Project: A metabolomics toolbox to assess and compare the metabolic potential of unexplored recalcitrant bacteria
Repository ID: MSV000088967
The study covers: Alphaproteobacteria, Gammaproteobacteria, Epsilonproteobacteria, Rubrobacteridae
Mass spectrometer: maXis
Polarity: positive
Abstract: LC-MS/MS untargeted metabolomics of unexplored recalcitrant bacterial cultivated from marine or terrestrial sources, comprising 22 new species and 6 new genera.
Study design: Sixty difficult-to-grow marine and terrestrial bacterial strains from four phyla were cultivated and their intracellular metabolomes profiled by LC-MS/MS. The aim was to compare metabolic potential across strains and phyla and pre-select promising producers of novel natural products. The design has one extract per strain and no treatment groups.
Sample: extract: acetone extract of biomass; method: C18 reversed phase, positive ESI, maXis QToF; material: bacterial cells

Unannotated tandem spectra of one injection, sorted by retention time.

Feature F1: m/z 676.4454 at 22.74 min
676.445	100
265.962	4
226.952	4
90.977	2

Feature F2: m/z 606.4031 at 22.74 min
606.403	100
265.963	8
226.952	5
90.976	5

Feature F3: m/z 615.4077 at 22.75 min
615.408	100
613.424	3
612.920	3

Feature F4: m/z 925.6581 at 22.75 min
925.657	100
923.607	8
226.953	9
90.977	5

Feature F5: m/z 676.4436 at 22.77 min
676.445	100
265.964	2
226.952	4
90.977	4

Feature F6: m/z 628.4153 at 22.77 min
628.415	100
226.951	3

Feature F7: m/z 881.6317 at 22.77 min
881.632	100
362.925	5
226.951	10

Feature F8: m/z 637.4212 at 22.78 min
637.421	100
635.480	4
635.412	8
634.932	4
430.912	3
362.926	12
294.939	5
227.957	4
226.952	44
158.965	5
90.977	23

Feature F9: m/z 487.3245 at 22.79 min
487.325	100
226.952	4
216.924	3

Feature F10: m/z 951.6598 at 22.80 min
951.660	100
226.952	3
90.977	3

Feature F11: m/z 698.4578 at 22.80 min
698.459	100
309.277	2
226.953	4
90.977	4

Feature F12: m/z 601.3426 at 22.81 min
601.341	100
599.485	10
566.378	5
226.953	18
90.977	11

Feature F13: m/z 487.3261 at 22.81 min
487.325	100
226.952	2

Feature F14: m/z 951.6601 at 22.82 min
951.659	100
639.358	2
226.952	3
90.977	3

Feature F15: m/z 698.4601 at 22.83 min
698.459	100
362.929	4
309.280	3
226.952	12
122.096	4
90.977	4

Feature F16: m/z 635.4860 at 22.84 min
635.486	57
633.927	20
633.423	32
632.920	36
362.928	10
294.940	6
226.952	100
158.964	8
90.977	30

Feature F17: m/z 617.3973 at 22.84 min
617.397	100
226.951	4

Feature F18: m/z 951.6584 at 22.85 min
951.659	100
639.358	2
226.952	3
90.977	4

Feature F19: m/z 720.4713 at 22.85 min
720.471	100
226.952	6
90.977	4

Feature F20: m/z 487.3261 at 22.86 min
487.324	100
453.370	8
226.952	4

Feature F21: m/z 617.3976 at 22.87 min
617.397	100
615.581	3

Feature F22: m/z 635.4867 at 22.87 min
635.487	77
633.925	18
633.423	39
632.920	46
362.927	9
226.952	100
158.965	9
90.977	29

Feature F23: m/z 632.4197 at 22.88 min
632.419	100
430.913	3
362.926	12
295.189	2
294.940	4
226.951	42
158.964	4
90.977	17

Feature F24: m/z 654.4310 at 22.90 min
654.432	100

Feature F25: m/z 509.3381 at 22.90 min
509.337	100
507.330	7
469.379	5

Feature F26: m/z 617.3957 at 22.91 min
617.396	100
615.406	6

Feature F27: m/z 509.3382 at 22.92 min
509.338	100
507.331	4
469.378	4

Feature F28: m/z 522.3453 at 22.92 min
522.599	4
522.346	100
521.417	7
521.384	4

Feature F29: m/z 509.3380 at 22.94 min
509.337	100
507.328	3
469.377	2

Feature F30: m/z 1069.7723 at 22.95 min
1069.772	100
1067.758	32
226.952	8
90.977	5

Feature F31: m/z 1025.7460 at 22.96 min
1025.747	100
1023.729	31
226.951	6
90.976	5

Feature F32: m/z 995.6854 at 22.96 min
995.685	100
226.951	8
158.964	4
90.977	4

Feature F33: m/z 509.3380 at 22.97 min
509.337	100
507.330	3
469.378	2

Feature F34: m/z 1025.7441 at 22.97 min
1025.746	100
1023.730	40
226.952	6
90.977	3

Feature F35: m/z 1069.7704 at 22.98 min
1069.772	100
1067.757	40
226.951	6
90.976	3

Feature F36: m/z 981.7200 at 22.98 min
981.719	100
979.704	34
226.952	5
90.977	4

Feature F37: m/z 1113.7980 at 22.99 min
1113.796	100
1111.782	41
1047.726	4
831.542	5
815.550	4
430.916	3
226.952	11
158.964	6
90.976	8

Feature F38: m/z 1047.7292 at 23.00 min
1047.731	100
1045.717	3
226.952	4
158.964	2
90.976	3

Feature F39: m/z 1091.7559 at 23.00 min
1091.758	100
813.533	2
226.952	5
158.964	3
90.977	2

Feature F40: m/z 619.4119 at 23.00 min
619.411	100
617.397	3
549.413	3
485.396	3
226.951	4

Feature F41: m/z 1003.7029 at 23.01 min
1003.706	100
226.953	5
158.964	3
90.977	3

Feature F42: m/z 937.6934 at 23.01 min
937.693	100
935.679	47
226.951	10
158.964	5
90.977	9

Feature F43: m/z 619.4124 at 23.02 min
619.412	100
549.414	2
485.395	3
226.952	2

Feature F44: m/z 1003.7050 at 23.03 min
1003.706	100
226.951	5
90.977	2

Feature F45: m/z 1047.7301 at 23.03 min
1047.730	100
226.953	3

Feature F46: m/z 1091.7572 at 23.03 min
1091.757	100
226.952	9
158.963	3
90.977	6

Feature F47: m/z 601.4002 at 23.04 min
601.399	100
362.927	2
226.951	7
90.977	4

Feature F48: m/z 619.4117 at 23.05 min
619.412	100
549.413	1
485.395	2
226.951	2

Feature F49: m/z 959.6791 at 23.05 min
959.678	100
226.952	13
158.963	2
90.977	6

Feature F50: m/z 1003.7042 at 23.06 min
1003.705	100
1001.741	4
226.951	3
90.976	3

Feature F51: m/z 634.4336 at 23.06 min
634.433	100
632.920	7
632.420	9
601.400	4
430.916	4
362.926	19
294.939	8
226.952	73
158.964	8
90.977	33
